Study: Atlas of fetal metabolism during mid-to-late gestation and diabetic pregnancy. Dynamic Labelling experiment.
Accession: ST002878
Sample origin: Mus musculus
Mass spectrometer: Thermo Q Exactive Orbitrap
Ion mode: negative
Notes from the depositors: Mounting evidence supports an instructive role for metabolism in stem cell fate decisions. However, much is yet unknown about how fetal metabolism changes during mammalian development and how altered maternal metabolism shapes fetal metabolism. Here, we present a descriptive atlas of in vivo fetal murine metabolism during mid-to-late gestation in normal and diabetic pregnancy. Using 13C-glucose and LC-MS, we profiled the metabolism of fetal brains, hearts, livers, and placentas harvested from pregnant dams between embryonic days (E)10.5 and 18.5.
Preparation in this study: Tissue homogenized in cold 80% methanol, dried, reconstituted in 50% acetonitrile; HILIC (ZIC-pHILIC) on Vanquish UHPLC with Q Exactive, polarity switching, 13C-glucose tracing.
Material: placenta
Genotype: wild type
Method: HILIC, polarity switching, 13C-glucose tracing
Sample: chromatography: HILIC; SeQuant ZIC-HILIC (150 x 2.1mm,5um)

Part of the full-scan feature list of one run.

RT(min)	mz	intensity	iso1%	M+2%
6.29	197.9382	1.1e5	-	-
6.29	190.0342	1.1e5	-	-
6.29	207.9881	1.1e5	-	-
6.34	298.0221	1.7e5	-	-
6.34	316.0327	1.6e5	-	-
6.34	188.9725	1.6e5	-	-
6.34	121.9902	1.5e5	-	-
6.34	571.8837	1.4e5	-	-
6.34	329.0234	1.3e5	-	-
6.34	524.8438	1.2e5	-	-
6.34	228.0627	1.2e5	-	-
6.34	80.9636	1.1e5	-	-
6.39	482.8519	1.9e5	-	-
6.39	439.8219	1.8e5	-	-
6.39	259.9736	1.8e5	-	-
6.39	382.8507	1.8e5	-	-
6.39	363.8722	1.4e5	-	-
6.39	263.9548	1.3e5	-	-
6.39	385.8534	1.1e5	-	-
6.39	197.9828	8.0e4	-	-
6.44	537.7410	1.9e5	-	-
6.44	499.7855	1.7e5	-	-
6.44	110.0708	1.2e5	-	-
6.44	112.9863	8.3e4	-	-
6.44	271.9624	4.3e4	-	-
6.44	261.1482	3.5e4	-	-
6.49	332.9032	1.5e5	-	-
6.49	137.0339	1.5e5	-	-
6.49	176.0424	1.4e5	-	-
6.49	200.9403	1.2e5	-	-
6.49	187.0902	9.7e4	-	-
6.49	232.0092	5.5e4	-	-
6.49	343.8167	3.7e4	-	-
6.49	301.8470	3.2e4	-	-
6.49	162.9521	2.9e4	-	-
6.55	496.7090	1.9e5	-	-
6.55	514.6806	1.6e5	-	-
6.55	260.8784	1.6e5	-	-
6.55	228.9508	1.5e5	-	-
6.55	112.9864	1.4e5	-	-
6.55	98.9469	1.3e5	-	-
6.55	72.9916	1.3e5	-	-
6.55	236.8722	1.1e5	-	-
6.55	219.0261	1.0e5	-	-
6.55	378.7671	9.8e4	-	-
6.55	244.9693	8.7e4	-	-
6.55	476.7250	8.6e4	-	-
6.55	498.7070	8.1e4	-	-
6.55	401.7819	7.7e4	-	-
6.55	568.6489	7.6e4	-	-
6.55	612.6387	7.5e4	-	-
6.55	161.9557	7.2e4	-	-
6.55	203.9067	7.1e4	-	-
6.55	398.7897	7.0e4	-	-
6.55	236.8499	7.0e4	-	-
6.55	287.8508	6.1e4	-	-
6.55	423.7641	6.1e4	-	-
6.55	182.9088	5.7e4	-	-
6.55	161.9512	5.5e4	-	-
6.55	614.6365	5.1e4	-	-
6.55	536.7270	5.1e4	-	-
6.55	596.6651	4.8e4	-	-
6.55	570.6468	4.5e4	-	-
6.55	254.6965	4.3e4	-	-
6.55	480.7348	4.2e4	-	-
6.55	577.6494	3.8e4	-	-
6.55	269.8787	3.2e4	-	-
6.60	320.8419	1.5e5	-	-
6.60	219.8807	1.4e5	-	-
6.60	359.7907	1.1e5	-	-
6.60	218.9125	9.1e4	-	-
6.60	296.8223	8.4e4	-	-
6.60	392.7822	7.8e4	-	-
6.60	464.9709	6.8e4	-	-
6.60	140.9379	6.3e4	-	-
6.60	634.6205	6.1e4	-	-
6.60	396.1128	5.9e4	-	-
6.60	574.6827	5.7e4	-	-
6.60	317.8212	5.5e4	-	-
6.60	262.8762	5.2e4	-	-
6.60	238.8963	4.9e4	-	-
6.60	253.0551	4.8e4	-	-
6.60	231.0199	4.4e4	-	-
6.60	125.9582	4.4e4	-	-
6.60	150.9453	4.1e4	-	-
6.60	495.7040	3.9e4	-	-
6.60	263.8706	3.8e4	-	-
6.60	84.0075	3.1e4	-	-
6.65	461.9190	1.9e5	-	-
6.65	597.8322	1.8e5	-	-
6.65	96.9676	1.6e5	-	-
6.65	74.9663	1.2e5	-	-
6.65	416.7615	1.2e5	-	-
6.65	210.9998	1.2e5	-	-
6.65	236.8698	1.1e5	-	-
6.65	439.7377	9.2e4	-	-
6.65	144.0650	8.7e4	-	-
6.65	438.7693	8.1e4	-	-
6.65	458.7534	7.3e4	-	-
6.65	270.8474	7.3e4	-	-
6.65	552.6751	7.0e4	-	-
6.65	300.8581	6.9e4	-	-
6.65	310.8367	6.0e4	-	-
6.65	650.5937	5.8e4	-	-
6.65	256.8686	5.5e4	-	-
6.65	441.7359	5.0e4	-	-
6.65	538.7253	4.8e4	-	-
6.65	434.7337	4.6e4	-	-
6.65	174.9224	4.5e4	-	-
6.65	134.9685	4.5e4	-	-
6.65	303.9649	3.7e4	-	-
6.65	479.7299	3.7e4	-	-
6.65	240.8622	3.6e4	-	-
6.65	516.6789	3.5e4	-	-
6.65	652.5925	3.5e4	-	-
6.70	210.8803	1.8e5	-	-
6.70	403.5532	1.4e5	-	-
6.70	342.8235	1.2e5	-	-
6.70	341.8185	1.2e5	-	-
6.70	194.9064	1.1e5	-	-
6.70	222.0191	8.0e4	-	-
6.70	111.0184	6.7e4	-	-
6.70	274.1762	5.5e4	-	-
6.70	808.1147	5.4e4	-	-
6.70	123.9004	4.1e4	-	-
6.70	188.9014	3.8e4	-	-
6.75	218.0655	1.8e5	-	-
6.75	239.0756	1.6e5	-	-
6.75	245.0167	1.5e5	-	-
6.75	329.0854	1.4e5	-	-
6.75	793.9761	1.3e5	-	-
6.75	420.8841	1.2e5	-	-
6.75	146.0572	1.1e5	-	-
6.75	73.5677	1.1e5	-	-
6.75	378.8917	1.1e5	-	-
6.75	165.9895	1.1e5	-	-
6.75	165.0176	1.1e5	-	-
6.75	442.8658	1.0e5	-	-
6.75	385.8947	9.7e4	-	-
6.75	322.9349	9.5e4	-	-
6.75	101.0704	8.7e4	-	-
6.75	149.0437	8.7e4	-	-
6.75	107.0235	7.5e4	-	-
6.75	684.0811	7.4e4	-	-
6.75	738.0090	7.3e4	-	-
6.75	727.0647	6.1e4	-	-
6.75	353.0573	5.4e4	-	-
6.75	230.0058	5.3e4	-	-
6.75	305.9176	5.2e4	-	-
6.75	236.8438	4.1e4	-	-
6.75	121.0504	4.0e4	-	-
6.75	249.9812	3.7e4	-	-
6.75	154.9456	3.0e4	-	-
6.75	112.0388	2.6e4	-	-
6.81	339.9824	1.4e5	-	-
6.81	321.9722	8.5e4	-	-
6.81	562.0322	6.8e4	-	-
6.81	172.9562	4.7e4	-	-
6.81	82.0283	4.0e4	-	-
6.81	110.0231	3.3e4	-	-
6.81	143.0697	2.7e4	-	-
6.86	119.0333	1.2e5	-	-
6.86	90.0455	1.2e5	-	-
6.86	310.1130	1.2e5	-	-
6.86	163.9771	1.1e5	-	-
6.86	170.9684	5.8e4	-	-
6.86	212.8784	3.7e4	-	-
6.91	344.0298	1.0e5	-	-
6.91	128.9579	9.6e4	-	-
6.91	320.8210	9.1e4	-	-
6.91	102.9423	8.3e4	-	-
6.91	110.0066	5.6e4	-	-
6.91	100.9630	4.7e4	-	-
6.91	95.0123	4.4e4	-	-
6.91	217.1178	4.1e4	-	-
6.96	78.9569	1.8e5	-	-
6.96	459.8238	1.7e5	-	-
6.96	471.1024	1.6e5	-	-
7.01	150.0576	1.8e5	-	-
7.01	349.0637	1.6e5	-	-
7.01	330.0692	1.1e5	-	-
7.01	346.0752	1.0e5	-	-
7.01	131.9449	5.1e4	-	-
7.07	321.1285	1.9e5	-	-
7.07	331.1437	1.8e5	-	-
7.07	260.0220	1.6e5	-	-
7.07	390.9809	1.6e5	-	-
7.07	328.8621	1.2e5	-	-
7.07	290.9066	1.1e5	-	-
7.07	296.0363	7.9e4	-	-
7.07	252.9508	7.9e4	-	-
7.07	158.9684	7.1e4	-	-
7.07	328.1150	6.1e4	-	-
7.07	126.9787	5.9e4	-	-
7.07	182.0644	4.8e4	-	-
7.07	168.9893	4.7e4	-	-
7.07	116.9622	4.5e4	-	-
7.11	307.9269	1.7e5	-	-
7.11	270.9614	1.7e5	-	-
7.11	247.0921	1.7e5	-	-
